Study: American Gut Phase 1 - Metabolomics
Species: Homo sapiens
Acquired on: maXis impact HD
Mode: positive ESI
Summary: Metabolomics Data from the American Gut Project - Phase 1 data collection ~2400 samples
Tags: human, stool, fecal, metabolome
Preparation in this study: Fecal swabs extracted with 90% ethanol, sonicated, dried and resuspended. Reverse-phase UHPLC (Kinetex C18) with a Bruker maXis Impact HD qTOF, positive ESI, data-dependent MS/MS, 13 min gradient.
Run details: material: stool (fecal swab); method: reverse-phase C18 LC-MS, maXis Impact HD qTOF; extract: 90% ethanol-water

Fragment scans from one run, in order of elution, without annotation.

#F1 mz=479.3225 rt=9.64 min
(479.3239, 100); (98.9839, 70); (124.9363, 12); (311.1431, 12); (256.2617, 11); (228.2334, 10); (116.9938, 10); (267.1763, 9); (467.2776, 7); (477.3968, 7); (477.2953, 6); (418.7655, 6); (317.1122, 5); (435.3631, 5); (284.2837, 5); (417.2780, 5); (436.3699, 5); (476.3060, 4); (235.8952, 4); (477.3362, 4); (323.8314, 3)

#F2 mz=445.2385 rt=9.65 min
(445.2404, 100); (443.2997, 36); (399.2268, 15); (341.1930, 9); (400.2449, 5); (210.1011, 5); (284.8072, 4); (135.1145, 4); (199.1119, 4); (360.0202, 4); (107.9693, 3); (297.7702, 3); (443.2267, 3)

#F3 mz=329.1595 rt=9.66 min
(329.1579, 100); (284.1562, 18); (310.3154, 12); (171.0804, 11); (199.1402, 11); (281.1106, 11); (175.1355, 10); (327.2471, 9); (283.8952, 8); (327.4010, 6)

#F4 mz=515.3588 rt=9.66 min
(515.3537, 100); (190.9013, 14); (512.3729, 13); (513.5176, 12); (513.2589, 9); (154.0195, 7); (283.2600, 7); (149.0567, 7); (352.8006, 7); (421.2479, 7); (460.3098, 7); (512.4908, 7); (83.0593, 6); (171.1454, 6); (363.7881, 5); (370.2275, 5); (448.3356, 5); (513.4351, 5); (223.0022, 5); (513.3596, 5); (348.7801, 4); (415.2418, 4); (512.9978, 4); (336.8199, 3); (252.2654, 3); (435.3637, 3); (469.3247, 3); (497.9861, 3)

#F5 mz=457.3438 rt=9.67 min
(457.3390, 100); (128.0753, 12); (153.0027, 9); (195.1231, 8); (372.9587, 8); (137.0910, 7); (370.2299, 7); (418.9626, 6); (265.1975, 6); (455.3247, 5); (454.4860, 5)

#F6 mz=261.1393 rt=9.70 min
(150.9289, 100)

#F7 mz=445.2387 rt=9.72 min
(445.2386, 100); (443.2968, 36); (443.3352, 14); (158.0986, 5); (295.2194, 5); (443.4503, 5); (106.9519, 4); (226.1137, 4); (87.0342, 4); (442.3746, 4); (408.9796, 4); (133.0945, 4); (399.1843, 4); (399.2088, 3); (377.2272, 3)

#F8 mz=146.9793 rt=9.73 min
(123.9649, 100); (146.9786, 45); (133.9639, 8)

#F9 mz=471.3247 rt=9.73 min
(471.3314, 100); (107.0904, 6); (123.1153, 6); (150.9429, 5); (469.2635, 5); (221.1313, 5); (260.9574, 5); (238.0563, 4); (329.1250, 4); (98.9841, 4); (169.1191, 4); (301.0007, 4); (469.3086, 3)

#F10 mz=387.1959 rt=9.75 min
(387.1992, 100); (385.2573, 28); (341.1893, 11); (184.8957, 4); (220.1328, 4); (136.0245, 4); (342.2020, 4); (271.1295, 3); (223.0642, 3); (196.9880, 3)

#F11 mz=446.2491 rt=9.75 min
(446.2429, 100); (444.2971, 66); (444.3232, 50); (443.3091, 40); (400.2318, 26); (109.0335, 24); (215.1949, 23); (386.1920, 23); (442.9579, 22); (444.2527, 21); (272.2342, 20); (343.2354, 18)

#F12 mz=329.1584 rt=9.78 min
(329.1547, 100); (90.9755, 19); (283.1524, 13); (327.1934, 12); (161.0181, 10); (327.2536, 10); (312.1534, 8); (158.9702, 8); (284.2928, 7); (327.0510, 7); (284.8105, 6); (282.2720, 6); (126.0989, 6); (162.9953, 6); (325.3635, 6)

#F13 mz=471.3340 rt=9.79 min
(471.3290, 100); (223.1259, 8); (175.1082, 6); (83.0773, 5); (85.0988, 5); (146.1224, 4); (207.0782, 4); (289.1971, 3); (430.8877, 3); (401.0179, 3); (468.2684, 3)

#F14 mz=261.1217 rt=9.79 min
(124.0913, 100); (246.0842, 89); (172.0885, 57)

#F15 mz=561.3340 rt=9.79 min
(559.3854, 100); (559.5197, 44); (310.3111, 33); (124.0841, 21); (516.3231, 14); (515.3233, 10); (282.2742, 8); (400.0714, 7); (115.0775, 7); (227.1239, 7); (541.5582, 6); (145.0957, 6); (253.8969, 6); (170.0608, 5); (393.1823, 5); (502.2684, 5); (283.1584, 5); (559.7922, 5); (558.3689, 5); (291.8251, 5); (391.1751, 5); (295.1919, 5); (341.1969, 5); (195.1205, 4); (286.9836, 4); (306.2070, 4); (398.0398, 4); (451.0394, 4); (559.1346, 4); (417.2088, 4); (447.3316, 4); (133.9825, 4); (345.2024, 4); (553.4055, 4); (559.2943, 4); (292.2359, 4)

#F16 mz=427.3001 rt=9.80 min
(427.3021, 100); (90.9734, 8); (117.0886, 6); (425.1040, 6); (190.9078, 5); (165.0939, 5); (256.2661, 4); (425.2971, 4); (262.1157, 4); (409.2319, 4); (162.9104, 4); (425.3280, 4); (425.2429, 4); (371.1922, 3); (372.1687, 3); (365.1514, 3)

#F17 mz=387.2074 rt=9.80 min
(385.2621, 100); (385.1472, 46); (385.3044, 45); (341.1933, 42); (385.2208, 31); (279.1701, 30); (340.3596, 25); (279.9325, 18); (380.1355, 18); (267.2141, 17); (381.2588, 17); (142.0545, 16)

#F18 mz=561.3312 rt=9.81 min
(561.3263, 100); (559.3792, 83); (559.5167, 41); (515.3179, 14); (310.3126, 11); (282.2778, 8); (311.3202, 6); (231.0820, 6); (559.2950, 6); (537.3307, 6); (125.0861, 6); (144.0103, 5); (202.9555, 5); (558.3954, 5); (125.0758, 5); (140.0451, 5); (253.2941, 5); (499.8315, 4); (299.3052, 4); (452.0016, 4); (223.8853, 4); (558.4653, 4); (436.9857, 4); (273.0737, 3); (316.1023, 3); (332.1708, 3); (457.2786, 3); (323.9484, 3); (311.2834, 3)

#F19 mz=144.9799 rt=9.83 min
(121.9650, 100); (144.9811, 46); (131.9607, 19); (122.9690, 7); (123.9698, 3)

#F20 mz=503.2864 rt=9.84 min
(503.2848, 100); (500.3592, 11); (501.3059, 10); (501.3586, 10); (458.2901, 9); (411.2652, 8); (399.2432, 7); (211.2070, 7); (457.2844, 7); (456.8423, 7); (333.0044, 6); (357.2134, 6); (365.2724, 6); (484.3438, 5); (165.0906, 5); (236.1558, 4); (443.2918, 4); (87.0536, 4); (499.3697, 4); (334.1431, 4); (487.2688, 3)

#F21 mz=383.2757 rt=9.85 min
(383.2755, 100); (87.0452, 13); (321.1788, 11); (257.2132, 11); (229.1799, 10); (139.0362, 9); (366.2267, 9); (263.1897, 8); (340.8423, 7); (323.1488, 7); (381.1987, 7); (289.1182, 6); (135.1119, 6); (170.1595, 5); (380.8674, 5)

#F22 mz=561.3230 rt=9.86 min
(561.3271, 100); (559.3775, 90); (559.5179, 36); (515.3118, 14); (310.3127, 12); (327.3200, 10); (221.1217, 9); (503.2748, 8); (123.1140, 8); (168.0802, 7); (559.3131, 7); (207.0986, 7); (422.9670, 7); (311.2825, 6); (394.9892, 6); (551.9985, 6); (118.0950, 6); (125.0818, 6); (516.3395, 6); (393.2055, 6); (395.1288, 6); (479.8294, 6); (190.9213, 5); (210.9965, 5); (444.7037, 5); (282.2383, 5); (436.3510, 5); (479.3228, 5); (522.9916, 5); (394.8649, 5); (484.9789, 5); (125.0189, 4); (310.2764, 4); (424.2527, 4)

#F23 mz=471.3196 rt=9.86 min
(469.3158, 100); (469.2077, 87); (469.3627, 63); (80.9465, 58); (469.2562, 48); (225.0687, 47); (468.1798, 45); (304.9794, 42); (147.1141, 39); (415.0032, 39); (434.7806, 35); (304.9462, 31); (242.2895, 26); (346.0357, 26)

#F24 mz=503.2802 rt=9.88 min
(503.2830, 100); (501.3336, 20); (457.2917, 14); (437.2031, 6); (415.2372, 6); (461.9937, 6); (399.2451, 5); (357.1741, 5); (501.2203, 5); (256.9110, 5); (426.0150, 5); (221.1145, 4); (285.9479, 4); (265.0706, 4); (367.2176, 4); (400.2347, 4); (388.8245, 3); (420.9651, 3); (455.3169, 3); (404.3770, 3)

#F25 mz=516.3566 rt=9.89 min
(516.3617, 100); (233.1698, 19); (479.3289, 17); (513.4968, 17); (504.3360, 16); (469.3481, 15); (291.8212, 14); (514.5071, 14); (249.8107, 13); (427.3832, 12); (406.7435, 12); (243.1730, 11); (483.8120, 10); (286.9862, 10); (242.1875, 9); (297.2267, 9); (133.1019, 8); (377.0532, 8); (497.3390, 8); (283.2672, 7); (469.3091, 7)

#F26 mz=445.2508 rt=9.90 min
(443.2950, 100); (443.3302, 50); (177.9643, 15); (355.2072, 14); (385.1645, 14); (129.0682, 14); (367.4370, 13); (442.4292, 11); (167.0541, 10); (399.2285, 10); (429.1514, 10); (334.0271, 9); (341.1815, 8); (355.8695, 8); (359.0246, 8); (439.7854, 8); (440.1695, 8); (387.1919, 8); (401.9282, 8); (404.9743, 7); (175.1343, 7); (385.2533, 7)

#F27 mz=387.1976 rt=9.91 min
(387.1970, 100); (385.2592, 35); (385.2900, 20); (341.1942, 9); (385.2128, 7); (205.1960, 5); (217.0832, 5); (90.9736, 4); (322.9786, 4); (374.0478, 4); (252.8786, 4); (217.1073, 4)

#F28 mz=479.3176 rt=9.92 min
(479.3212, 100); (98.9853, 13); (124.9392, 9); (311.1328, 7); (465.3992, 3); (279.9873, 3); (82.9446, 3); (325.0248, 3); (461.1427, 3); (116.9939, 2); (413.3099, 2); (142.9422, 2); (125.0584, 2); (459.2837, 2); (432.2681, 2); (190.9049, 2); (313.1524, 2); (344.2256, 2); (256.2132, 2); (267.1749, 2); (419.2618, 2); (437.3781, 2); (329.1452, 2); (354.1769, 2); (423.2133, 2)

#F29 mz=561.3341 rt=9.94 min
(559.3850, 100); (559.5161, 24); (515.3189, 19); (469.3045, 8); (298.1596, 5); (124.0863, 5); (559.8027, 5); (282.2707, 5); (332.2453, 5); (559.2683, 5); (175.1294, 4); (310.3113, 4); (325.1982, 4); (369.2179, 4); (489.8533, 4); (394.4152, 4); (437.1881, 4); (90.9777, 4); (354.9875, 4); (516.3342, 4); (517.3544, 4); (344.7199, 4); (505.2497, 4); (546.5298, 4); (223.0911, 3); (311.1266, 3); (476.2460, 3); (533.4960, 3); (558.7276, 3); (115.1139, 3); (400.9505, 3); (344.1507, 3); (508.2404, 3); (558.5139, 3)

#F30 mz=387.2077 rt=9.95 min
(385.2537, 100); (341.1954, 21); (385.2137, 14); (168.0702, 11); (371.2258, 10); (351.1415, 10); (319.0163, 10); (216.9168, 9); (251.2106, 9); (154.9778, 8); (177.0988, 8); (251.0447, 8); (304.9869, 7)

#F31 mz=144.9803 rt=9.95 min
(121.9659, 100); (144.9815, 22); (131.9603, 14); (133.9581, 4)

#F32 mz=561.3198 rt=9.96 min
(561.3253, 100); (559.3805, 83); (559.5175, 36); (515.3191, 11); (310.3139, 7); (415.2953, 4); (544.7516, 4); (226.9526, 4); (516.3391, 4); (299.3162, 3); (559.3052, 3); (457.2793, 3); (283.2999, 3); (330.8475, 3); (333.2053, 3); (558.3968, 3); (428.3135, 3); (473.2827, 3); (394.9696, 3); (282.2780, 2); (355.0305, 2); (124.0822, 2); (125.0683, 2); (193.1200, 2); (242.2868, 2); (253.1342, 2); (327.2000, 2); (503.2185, 2); (505.2661, 2); (327.3342, 2); (125.0907, 2); (207.0796, 2); (217.0462, 2); (479.3326, 2); (495.1438, 2); (520.2670, 2)

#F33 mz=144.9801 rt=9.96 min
(121.9662, 100); (131.9586, 18); (144.9836, 11); (123.9602, 5); (122.9672, 3)

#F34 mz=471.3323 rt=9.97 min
(471.3286, 100); (386.9889, 8); (429.2866, 8); (81.0648, 5); (469.2460, 5); (164.0365, 5); (468.2786, 4); (468.3131, 4); (274.2434, 4); (211.0903, 4); (469.4019, 4); (338.1659, 3); (443.1317, 3); (468.3785, 3); (417.0058, 3)

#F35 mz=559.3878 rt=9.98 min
(515.3190, 100); (556.3624, 86); (124.0851, 62); (330.8427, 54); (556.4249, 51); (233.9147, 45); (156.0413, 43); (87.0427, 42); (260.1169, 41); (180.1105, 36); (388.9938, 35); (513.8637, 35); (427.2514, 33); (557.3794, 33); (205.1373, 32); (556.5110, 32); (220.9569, 30); (311.2823, 30); (541.3904, 30); (326.8858, 29); (469.3061, 29); (556.9508, 29); (557.5408, 29); (487.4144, 28); (539.3172, 28); (542.3694, 28); (226.1247, 26); (339.0892, 26); (457.2687, 26); (553.0358, 26); (236.2118, 25); (471.3088, 25); (555.6949, 25); (501.4973, 23)

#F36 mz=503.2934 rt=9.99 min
(501.3891, 100); (501.3549, 75); (457.2655, 48); (501.3119, 41); (342.7817, 34); (355.1844, 30); (138.0311, 28); (175.0273, 27); (333.9806, 27); (495.2130, 27); (80.9467, 26); (87.0412, 24); (411.2875, 24); (443.0466, 24); (333.1349, 23); (488.3172, 23); (237.1396, 22); (501.6057, 20); (278.1661, 19); (501.1957, 19); (500.2561, 18); (397.9671, 17)

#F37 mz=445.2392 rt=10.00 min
(445.2420, 100); (443.2971, 21); (399.2436, 12); (283.0390, 5); (125.9030, 4); (217.1471, 4); (442.4187, 4); (95.0849, 4); (361.0190, 3); (443.1962, 3); (107.9646, 3); (384.9110, 3); (353.2305, 3); (316.0793, 3); (371.2336, 3); (374.9303, 2); (435.0211, 2)

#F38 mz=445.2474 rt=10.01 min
(445.2426, 100); (443.3343, 31); (399.2302, 13); (443.2923, 12); (397.2543, 8); (400.2277, 8); (420.4901, 7); (125.1001, 5); (276.9466, 5); (399.1932, 5); (261.1062, 5); (209.9593, 4); (331.1701, 4); (385.1839, 4); (442.7333, 3)

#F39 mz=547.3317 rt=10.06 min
(479.3255, 100); (545.5102, 19); (480.3298, 16); (545.3653, 16); (113.0919, 9); (118.0874, 8); (481.2726, 8); (288.1764, 7); (128.0630, 7); (159.0181, 7); (80.9445, 6); (129.0895, 6); (509.0112, 6); (531.5038, 6); (545.4139, 6); (311.1328, 6); (323.2525, 6); (420.9599, 5); (479.2363, 5); (502.8314, 5); (497.9606, 5)

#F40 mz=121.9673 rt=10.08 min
(121.9660, 100); (105.0679, 9)
